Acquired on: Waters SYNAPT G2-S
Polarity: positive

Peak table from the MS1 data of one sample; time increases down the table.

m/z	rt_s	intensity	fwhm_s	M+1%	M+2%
413.2645	672	1.0e3	77	-	-
340.1597	672	9.0e2	20	-	-
751.2273	672	7.6e2	90	-	-
219.1862	672	4.6e2	76	-	-
233.1626	672	3.4e2	64	-	-
187.1268	672	3.3e2	48	-	-
358.1924	672	2.8e2	20	-	-
476.3067	672	2.4e2	61	-	-
380.1295	675	1.2e3	17	-	-
503.1048	675	6.1e2	113	-	-
267.0033	675	5.8e2	32	-	-
689.1954	675	5.6e2	262	-	-
210.1850	675	5.0e2	221	-	-
120.1021	675	5.0e2	190	-	-
838.2279	675	4.9e2	65	-	-
407.2272	675	4.7e2	40	-	-
209.9148	675	4.4e2	72	-	-
233.9146	675	4.3e2	145	-	-
225.1465	675	3.4e2	81	-	-
459.4740	675	3.2e2	40	-	-
161.0960	675	3.1e2	36	-	-
160.9013	680	1.2e3	76	-	-
266.1224	680	1.1e3	21	-	-
209.1636	680	6.6e2	70	-	-
371.0650	680	4.5e2	166	-	-
287.1610	680	4.0e2	23	-	-
119.0875	680	3.2e2	28	-	-
264.1957	680	3.0e2	48	-	-
217.9983	680	2.8e2	28	-	-
250.1897	680	2.1e2	32	-	-
209.1714	683	1.2e3	133	-	-
356.1901	683	1.1e3	33	-	-
688.2063	683	9.5e2	60	-	-
177.1246	683	7.1e2	36	-	-
541.2639	683	5.7e2	20	-	-
261.1299	683	5.2e2	40	-	-
182.1898	683	4.1e2	40	-	-
608.1551	683	3.6e2	23	-	-
337.1048	683	3.2e2	35	-	-
693.1756	683	2.9e2	32	-	-
414.2668	683	2.3e2	28	-	-
121.0397	688	8.3e2	261	-	-
799.2502	688	5.8e2	25	-	-
326.9651	688	5.5e2	174	-	-
354.1761	688	4.2e2	56	-	-
306.3063	688	3.9e2	237	-	-
151.0968	688	3.3e2	113	-	-
538.1580	688	3.2e2	25	-	-
181.1335	688	3.2e2	43	-	-
445.2659	688	2.8e2	20	-	-
715.1841	692	1.0e3	17	-	-
309.2163	692	8.4e2	189	-	-
340.1952	692	7.6e2	33	-	-
327.2014	692	6.8e2	93	-	-
237.1957	692	4.6e2	118	-	-
219.0519	692	3.5e2	32	-	-
787.6640	692	3.4e2	48	-	-
489.2904	692	3.3e2	65	-	-
324.9835	692	2.8e2	28	-	-
195.1225	695	5.2e2	294	-	-
401.2357	695	4.2e2	56	-	-
309.1871	695	3.5e2	88	-	-
209.0107	695	3.2e2	52	-	-
285.3317	695	3.0e2	28	-	-
156.1015	700	1.1e3	16	-	-
514.5338	700	5.8e2	149	-	-
276.1639	700	4.4e2	28	-	-
600.4657	700	4.1e2	113	-	-
400.9821	700	3.3e2	49	-	-
122.9567	700	2.9e2	28	-	-
179.0352	700	2.7e2	25	-	-
176.8754	703	8.4e2	60	-	-
429.2372	703	6.1e2	56	-	-
342.0174	703	5.6e2	161	-	-
665.2799	703	4.8e2	56	-	-
170.1282	703	4.7e2	32	-	-
224.1635	703	4.6e2	65	-	-
486.4999	703	4.5e2	141	-	-
308.2328	703	3.9e2	36	-	-
215.1281	703	3.4e2	32	-	-
354.2821	703	3.0e2	56	-	-
363.3071	703	2.7e2	61	-	-
539.1610	703	2.5e2	33	-	-
297.1434	708	7.7e2	101	-	-
282.1539	708	6.4e2	36	-	-
252.1978	708	5.3e2	45	-	-
199.1804	708	4.3e2	80	-	-
225.1973	708	4.0e2	69	-	-
209.2008	708	4.0e2	118	-	-
297.0460	708	3.3e2	105	-	-
328.2098	708	2.8e2	73	-	-
130.0500	712	7.8e2	16	-	-
417.0362	712	4.5e2	153	-	-
399.2484	712	4.2e2	48	-	-
176.1075	712	4.0e2	60	-	-
351.0936	712	3.5e2	28	-	-
180.1018	712	3.1e2	33	-	-
432.2787	712	3.1e2	72	-	-
399.3582	712	3.0e2	53	-	-
109.0755	712	3.0e2	48	-	-
